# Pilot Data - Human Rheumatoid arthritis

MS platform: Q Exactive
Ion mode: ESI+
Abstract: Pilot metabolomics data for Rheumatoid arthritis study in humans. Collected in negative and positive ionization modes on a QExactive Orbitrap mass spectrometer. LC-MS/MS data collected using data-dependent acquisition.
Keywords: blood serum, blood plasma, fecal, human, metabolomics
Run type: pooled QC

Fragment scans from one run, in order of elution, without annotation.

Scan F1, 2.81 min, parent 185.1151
strong (>30%): 185.1150 84.9600
medium (5-30%): 162.0079 102.9704
weak (<5%): 117.9795 120.9804 143.9973 55.9857 52.0209

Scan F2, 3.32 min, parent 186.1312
strong (>30%): 163.1151 93.0367 79.0212
medium (5-30%): 95.0160 145.1042 61.0109 75.0263 181.1254 107.0523 77.0056

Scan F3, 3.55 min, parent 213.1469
strong (>30%): 213.1460
medium (5-30%): 84.9599 88.0759
weak (<5%): 102.9703 165.0764 169.0426 65.0922

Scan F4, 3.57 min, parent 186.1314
strong (>30%): 163.1151 93.0368 79.0213
medium (5-30%): 95.0161 145.1046 61.0110 75.0265 107.0523 181.1254 81.0006

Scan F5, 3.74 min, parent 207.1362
strong (>30%): 207.1361 115.9642
medium (5-30%): 133.9745 184.0025 178.9348 69.9809 84.9595 119.9028

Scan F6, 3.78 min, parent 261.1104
strong (>30%): 261.1097
medium (5-30%): 237.9102 84.9600 228.8891 255.0076 116.9881 66.9383 60.0652

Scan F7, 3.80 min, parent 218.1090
strong (>30%): 218.1094
medium (5-30%): 203.0858 194.9431
weak (<5%): 199.2169 81.8753 148.1883

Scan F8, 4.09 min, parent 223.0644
strong (>30%): 223.0640 199.9967 176.9804
medium (5-30%): 194.9911 84.9598 209.0112 194.9745 57.0341

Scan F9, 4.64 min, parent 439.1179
strong (>30%): 398.0916 416.1021
medium (5-30%): 316.0862 334.0964 370.0613
weak (<5%): 298.0757 328.0852 388.0700 346.0965 360.0774

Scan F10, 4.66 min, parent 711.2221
strong (>30%): 398.0916 416.1018
medium (5-30%): 316.0869
weak (<5%): 189.7708 388.0710 585.5451 542.4836 552.4495 122.9968 189.2154

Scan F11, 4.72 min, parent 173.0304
strong (>30%): 150.0143 122.0193
medium (5-30%): 149.9407 132.0038 99.0033 131.9296 90.9031
weak (<5%): 173.0294 167.9509 149.9786

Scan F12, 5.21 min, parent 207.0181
strong (>30%): 115.9641 133.9747
medium (5-30%): 184.0016 165.9910 156.9906
weak (<5%): 116.9721

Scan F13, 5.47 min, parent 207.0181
strong (>30%): 115.9642 133.9747
medium (5-30%): 184.0017 165.9911 156.9909
weak (<5%): 116.9721

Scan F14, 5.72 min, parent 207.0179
strong (>30%): 115.9641 133.9747
medium (5-30%): 184.0016 165.9910 156.9908
weak (<5%): 116.9719

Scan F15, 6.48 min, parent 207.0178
strong (>30%): 115.9642 133.9747
medium (5-30%): 184.0017 165.9911 156.9909
weak (<5%): 116.9719

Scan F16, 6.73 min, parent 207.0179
strong (>30%): 115.9642 133.9747
medium (5-30%): 184.0017 165.9911 156.9909
weak (<5%): 116.9720

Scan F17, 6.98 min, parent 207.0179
strong (>30%): 115.9642 133.9748
medium (5-30%): 184.0018 165.9912 156.9909
weak (<5%): 116.9720

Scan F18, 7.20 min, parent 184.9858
strong (>30%): 120.9650 117.9799 143.9810
medium (5-30%): 116.9721 114.9563 132.9670 161.9696 115.9642 133.9747 139.9879

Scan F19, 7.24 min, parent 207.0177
strong (>30%): 115.9641 133.9747
medium (5-30%): 184.0016 165.9910 156.9907
weak (<5%): 116.9718

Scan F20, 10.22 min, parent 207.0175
strong (>30%): 115.9641 133.9746
medium (5-30%): 184.0015 165.9910 156.9907
weak (<5%): 116.9718
